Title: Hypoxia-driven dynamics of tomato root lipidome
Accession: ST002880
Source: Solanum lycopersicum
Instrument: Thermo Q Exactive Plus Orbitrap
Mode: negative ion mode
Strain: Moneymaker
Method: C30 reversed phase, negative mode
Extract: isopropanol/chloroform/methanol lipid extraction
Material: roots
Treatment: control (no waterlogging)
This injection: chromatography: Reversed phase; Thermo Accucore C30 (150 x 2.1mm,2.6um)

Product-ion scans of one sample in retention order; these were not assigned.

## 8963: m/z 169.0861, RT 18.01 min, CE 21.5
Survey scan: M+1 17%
169.086[361]
125.096[1000]
83.048[76]

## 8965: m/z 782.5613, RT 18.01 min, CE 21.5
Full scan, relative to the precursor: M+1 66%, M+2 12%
158.975[1000]
115.919[371]
100.932[138]
71.055[47]
71.052[78]

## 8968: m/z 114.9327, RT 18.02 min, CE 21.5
114.933[1000]
99.924[748]
97.930[100]
68.994[265]

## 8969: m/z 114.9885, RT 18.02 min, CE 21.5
99.924[1000]
97.930[122]
68.994[277]

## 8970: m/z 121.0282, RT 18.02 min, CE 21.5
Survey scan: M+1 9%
121.028[1000]
113.978[34]
66.984[40]
53.019[34]

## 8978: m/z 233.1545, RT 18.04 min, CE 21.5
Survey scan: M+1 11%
233.154[1000]
188.943[27]
177.373[19]
167.826[20]
122.234[18]
118.443[18]
102.758[18]
97.268[17]
95.572[19]
76.524[17]
70.873[107]

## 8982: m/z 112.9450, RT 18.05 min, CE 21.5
68.994[1000]

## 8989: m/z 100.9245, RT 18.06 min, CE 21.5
100.925[1000]
79.011[16]
71.040[80]
71.037[28]

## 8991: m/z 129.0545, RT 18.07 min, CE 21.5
129.054[392]
99.924[1000]
85.028[660]

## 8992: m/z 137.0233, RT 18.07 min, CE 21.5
137.023[1000]
93.044[547]
93.033[760]
71.051[362]
71.048[670]
71.041[180]

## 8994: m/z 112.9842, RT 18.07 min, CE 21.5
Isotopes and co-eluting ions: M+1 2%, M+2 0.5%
112.984[99]
68.994[1000]

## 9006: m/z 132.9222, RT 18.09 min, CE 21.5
132.922[203]
116.920[41]
115.919[1000]
100.932[70]

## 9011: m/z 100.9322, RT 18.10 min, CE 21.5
100.932[1000]
83.929[5]

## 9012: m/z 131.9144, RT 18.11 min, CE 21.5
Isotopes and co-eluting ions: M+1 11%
115.919[1000]
100.932[44]
99.924[87]

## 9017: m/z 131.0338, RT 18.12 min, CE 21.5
131.034[97]
113.925[1000]
99.924[413]
87.043[258]
85.064[67]
71.053[112]
71.049[186]
71.043[81]

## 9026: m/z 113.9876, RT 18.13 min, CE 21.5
113.988[169]
97.930[222]
69.998[842]
68.994[1000]

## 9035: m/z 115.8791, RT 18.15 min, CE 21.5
115.878[58]
99.924[1000]

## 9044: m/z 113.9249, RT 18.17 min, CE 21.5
113.925[1000]
97.930[122]
69.998[420]
68.994[407]

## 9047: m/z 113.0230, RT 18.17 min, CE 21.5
68.994[1000]

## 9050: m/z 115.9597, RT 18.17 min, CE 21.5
115.956[51]
100.924[51]
99.924[1000]

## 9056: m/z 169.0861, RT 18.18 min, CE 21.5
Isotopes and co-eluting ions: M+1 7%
169.086[340]
153.872[52]
125.096[1000]
97.064[52]
71.049[98]

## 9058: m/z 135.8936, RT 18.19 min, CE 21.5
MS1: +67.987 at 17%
135.894[1000]
101.516[47]
82.203[44]
70.143[451]
66.358[44]
65.396[45]
63.078[43]
53.013[44]

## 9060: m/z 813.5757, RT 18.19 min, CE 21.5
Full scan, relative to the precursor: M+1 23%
685.061[45]
541.549[50]
159.974[223]
159.963[43]
158.974[1000]
116.920[137]
116.072[45]
115.919[366]
108.926[42]
100.932[196]
71.052[108]
71.048[150]

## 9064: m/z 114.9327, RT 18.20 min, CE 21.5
114.933[1000]
99.924[674]
97.930[89]
68.994[173]

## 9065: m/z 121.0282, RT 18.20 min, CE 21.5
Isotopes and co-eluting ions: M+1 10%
121.028[1000]
114.728[35]
104.194[37]
100.593[33]
97.266[43]
96.282[38]
94.455[35]
88.805[41]
84.431[38]
69.872[376]
69.868[78]
58.778[37]

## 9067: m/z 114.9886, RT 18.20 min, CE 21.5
99.924[1000]
97.930[113]
68.994[166]

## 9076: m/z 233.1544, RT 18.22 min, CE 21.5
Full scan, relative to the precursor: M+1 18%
233.154[1000]
201.941[36]
200.940[25]
188.942[23]
70.996[53]
70.992[61]
65.057[24]
52.038[20]

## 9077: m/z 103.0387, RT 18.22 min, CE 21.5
103.038[384]
100.924[580]
99.924[270]
71.055[317]
71.051[485]
71.047[519]
59.049[305]
57.033[1000]

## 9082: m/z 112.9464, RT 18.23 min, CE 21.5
68.994[1000]

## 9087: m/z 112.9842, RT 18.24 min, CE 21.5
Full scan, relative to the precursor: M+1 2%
112.984[102]
68.994[1000]

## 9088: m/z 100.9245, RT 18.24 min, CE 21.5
100.965[8]
100.932[1000]
100.925[324]
100.902[8]
100.896[6]
99.924[352]

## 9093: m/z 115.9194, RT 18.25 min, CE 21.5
115.919[1000]
99.924[102]

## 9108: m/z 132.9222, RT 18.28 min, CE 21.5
132.922[195]
116.919[51]
115.919[1000]
100.932[83]

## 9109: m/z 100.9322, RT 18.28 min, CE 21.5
100.966[8]
100.932[1000]
100.925[294]
100.902[7]
99.924[303]

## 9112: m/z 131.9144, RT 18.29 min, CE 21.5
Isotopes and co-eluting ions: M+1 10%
115.919[1000]
100.932[67]
99.924[75]

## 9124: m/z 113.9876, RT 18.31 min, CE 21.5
113.988[193]
97.930[194]
69.998[891]
68.994[1000]
59.049[41]

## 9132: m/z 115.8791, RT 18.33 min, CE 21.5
115.883[51]
99.924[1000]

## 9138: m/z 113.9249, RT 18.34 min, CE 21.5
113.925[1000]
97.930[151]
69.998[485]
68.994[524]
59.049[21]

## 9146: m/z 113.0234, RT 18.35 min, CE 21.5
68.994[1000]

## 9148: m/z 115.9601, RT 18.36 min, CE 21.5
115.959[60]
99.924[1000]
70.239[162]

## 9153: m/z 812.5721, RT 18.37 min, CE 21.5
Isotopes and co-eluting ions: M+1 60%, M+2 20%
158.974[1000]
115.919[374]
100.932[131]

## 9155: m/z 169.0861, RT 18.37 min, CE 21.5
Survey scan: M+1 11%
169.086[374]
125.096[1000]
125.059[66]
103.025[48]
82.116[56]
71.049[79]
53.012[58]
50.923[51]

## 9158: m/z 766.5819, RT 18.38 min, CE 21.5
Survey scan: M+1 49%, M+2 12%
112.984[1000]
68.994[120]

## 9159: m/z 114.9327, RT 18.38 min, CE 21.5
114.933[1000]
99.924[692]
97.930[124]
71.076[30]
71.073[63]
68.994[206]

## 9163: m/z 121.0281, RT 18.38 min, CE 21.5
121.028[1000]
102.854[31]
71.054[66]
71.050[93]
71.045[44]

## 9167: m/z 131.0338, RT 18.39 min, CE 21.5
131.034[86]
118.969[42]
113.925[1000]
113.023[71]
99.924[367]
98.938[80]
87.044[183]
85.064[117]
84.118[48]
80.921[50]
63.920[45]
56.950[46]

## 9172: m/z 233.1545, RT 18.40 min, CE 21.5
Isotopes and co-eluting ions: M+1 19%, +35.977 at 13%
233.154[1000]
188.941[25]
176.941[20]
66.984[19]

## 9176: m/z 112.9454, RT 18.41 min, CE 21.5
68.994[1000]

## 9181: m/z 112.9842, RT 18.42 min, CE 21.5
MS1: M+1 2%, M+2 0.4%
112.984[97]
68.994[1000]

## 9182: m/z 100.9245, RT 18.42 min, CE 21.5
100.925[1000]
70.907[24]
70.903[43]

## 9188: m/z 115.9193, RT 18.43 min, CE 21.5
115.919[1000]
100.925[6]
99.924[112]
